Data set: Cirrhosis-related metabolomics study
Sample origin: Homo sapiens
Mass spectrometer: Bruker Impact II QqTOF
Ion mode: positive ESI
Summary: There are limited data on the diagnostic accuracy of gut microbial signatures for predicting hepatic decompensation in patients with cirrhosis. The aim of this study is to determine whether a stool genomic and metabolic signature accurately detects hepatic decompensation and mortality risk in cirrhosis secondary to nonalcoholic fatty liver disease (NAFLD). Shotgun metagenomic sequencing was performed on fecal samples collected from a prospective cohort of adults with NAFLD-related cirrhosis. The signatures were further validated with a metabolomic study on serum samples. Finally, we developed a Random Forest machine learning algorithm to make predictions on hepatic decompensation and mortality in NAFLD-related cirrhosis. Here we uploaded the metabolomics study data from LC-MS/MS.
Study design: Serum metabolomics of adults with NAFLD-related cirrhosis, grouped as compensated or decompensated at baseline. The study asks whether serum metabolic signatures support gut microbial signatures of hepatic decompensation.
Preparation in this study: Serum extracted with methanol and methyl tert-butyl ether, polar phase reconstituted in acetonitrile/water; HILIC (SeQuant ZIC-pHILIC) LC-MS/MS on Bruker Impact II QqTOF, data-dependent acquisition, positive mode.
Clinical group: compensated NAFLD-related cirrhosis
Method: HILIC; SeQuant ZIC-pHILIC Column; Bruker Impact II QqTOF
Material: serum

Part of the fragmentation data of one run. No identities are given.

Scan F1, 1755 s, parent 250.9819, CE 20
196.9657 70
223.9778 100
241.9871 86

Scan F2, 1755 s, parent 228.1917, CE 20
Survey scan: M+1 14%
81.0704 66
83.0873 56
95.0859 100
109.1019 72

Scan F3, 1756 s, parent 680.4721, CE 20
607.3964 23
663.4588 100
664.4603 67
665.4600 23

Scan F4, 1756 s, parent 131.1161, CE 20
73.0653 100

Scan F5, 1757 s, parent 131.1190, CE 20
73.0648 100

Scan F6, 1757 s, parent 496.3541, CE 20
104.1077 100
184.0735 96

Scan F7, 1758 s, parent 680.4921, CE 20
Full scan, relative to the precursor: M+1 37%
607.3959 24
663.4517 100
664.4611 58

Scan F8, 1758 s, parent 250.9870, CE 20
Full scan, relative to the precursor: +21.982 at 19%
196.9666 49
223.9768 100
241.9873 90

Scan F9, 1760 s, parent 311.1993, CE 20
91.0551 100
311.1991 84

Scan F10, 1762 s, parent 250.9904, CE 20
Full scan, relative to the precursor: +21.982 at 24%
196.9649 45
223.9761 79
241.9881 100

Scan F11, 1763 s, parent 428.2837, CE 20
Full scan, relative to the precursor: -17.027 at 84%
119.0862 62
313.2745 95
393.2431 100

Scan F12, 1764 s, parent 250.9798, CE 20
196.9657 47
223.9769 73
241.9874 100

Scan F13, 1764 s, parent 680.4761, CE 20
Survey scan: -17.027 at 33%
607.3911 17
663.4590 100
664.4577 34

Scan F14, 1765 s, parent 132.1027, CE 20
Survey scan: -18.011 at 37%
73.0653 100

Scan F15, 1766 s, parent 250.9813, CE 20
196.9651 71
223.9769 100
241.9864 88

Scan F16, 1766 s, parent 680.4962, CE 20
607.3917 22
663.4578 100
664.4608 47

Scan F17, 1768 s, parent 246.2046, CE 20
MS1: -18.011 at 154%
246.2072 100

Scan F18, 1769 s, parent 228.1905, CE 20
67.0549 44
81.0703 41
83.0854 38
95.0863 100
109.1013 56

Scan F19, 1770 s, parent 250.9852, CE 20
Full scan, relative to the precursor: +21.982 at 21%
196.9651 60
223.9749 75
241.9878 100
250.9874 47

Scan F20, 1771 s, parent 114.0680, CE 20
114.0668 100

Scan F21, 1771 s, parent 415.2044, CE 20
119.0863 100

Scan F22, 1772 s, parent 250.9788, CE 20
196.9653 39
223.9756 100
241.9887 51

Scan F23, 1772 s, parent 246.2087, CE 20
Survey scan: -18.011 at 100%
246.2074 100

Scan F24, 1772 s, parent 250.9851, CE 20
196.9649 56
223.9751 80
241.9868 100
250.9874 63

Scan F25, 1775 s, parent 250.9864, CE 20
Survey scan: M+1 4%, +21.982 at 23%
196.9661 50
223.9771 100
241.9874 72
250.9876 68

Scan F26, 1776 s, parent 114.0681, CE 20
114.0664 100

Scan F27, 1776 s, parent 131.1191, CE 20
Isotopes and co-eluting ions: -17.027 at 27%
73.0654 100
86.0966 54

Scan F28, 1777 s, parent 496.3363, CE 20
184.0731 55
496.3399 100

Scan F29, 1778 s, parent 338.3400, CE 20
338.3431 100

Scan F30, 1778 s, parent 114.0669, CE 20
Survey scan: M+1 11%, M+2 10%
114.0671 100

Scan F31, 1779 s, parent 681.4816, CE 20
607.3933 19
663.4593 100
664.4611 46

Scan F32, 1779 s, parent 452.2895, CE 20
337.2706 100
339.2888 70

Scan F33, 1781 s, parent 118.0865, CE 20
72.0804 100

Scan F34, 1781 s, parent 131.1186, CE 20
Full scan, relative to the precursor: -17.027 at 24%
73.0653 100

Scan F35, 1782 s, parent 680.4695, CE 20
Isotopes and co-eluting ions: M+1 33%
607.3926 23
663.4540 100
664.4568 57

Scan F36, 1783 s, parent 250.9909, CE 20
196.9671 56
223.9762 85
241.9870 100
250.9884 67

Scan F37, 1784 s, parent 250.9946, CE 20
196.9655 60
223.9758 100
241.9856 60

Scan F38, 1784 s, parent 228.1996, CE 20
67.0544 47
81.0703 48
95.0867 100
109.1028 44
175.1494 40

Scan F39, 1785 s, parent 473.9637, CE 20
464.9566 100
473.9603 86

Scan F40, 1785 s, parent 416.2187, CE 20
119.0860 100

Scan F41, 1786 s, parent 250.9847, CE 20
196.9664 67
223.9772 100
241.9892 84
250.9878 50

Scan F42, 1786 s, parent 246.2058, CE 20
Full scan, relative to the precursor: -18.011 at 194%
246.2085 100

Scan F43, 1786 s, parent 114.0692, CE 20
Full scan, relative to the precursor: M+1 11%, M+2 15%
114.0667 100

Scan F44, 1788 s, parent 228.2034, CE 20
67.0539 43
81.0704 36
83.0853 30
95.0862 100
109.1017 40

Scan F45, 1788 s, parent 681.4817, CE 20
607.3918 18
663.4581 100
664.4588 47
665.4574 15

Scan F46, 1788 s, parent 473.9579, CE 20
473.9606 100

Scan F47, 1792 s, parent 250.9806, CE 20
196.9646 57
223.9770 78
241.9871 100

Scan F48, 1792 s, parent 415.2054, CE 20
119.0850 100

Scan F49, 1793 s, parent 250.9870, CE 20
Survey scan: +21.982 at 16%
196.9667 62
223.9766 77
241.9869 100
250.9866 48

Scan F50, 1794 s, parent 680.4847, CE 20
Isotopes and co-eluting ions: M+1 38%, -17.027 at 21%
607.3958 20
663.4573 100
664.4653 54
665.4509 15

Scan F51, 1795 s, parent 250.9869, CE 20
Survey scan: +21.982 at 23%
196.9658 71
223.9772 100
241.9870 73
250.9871 55
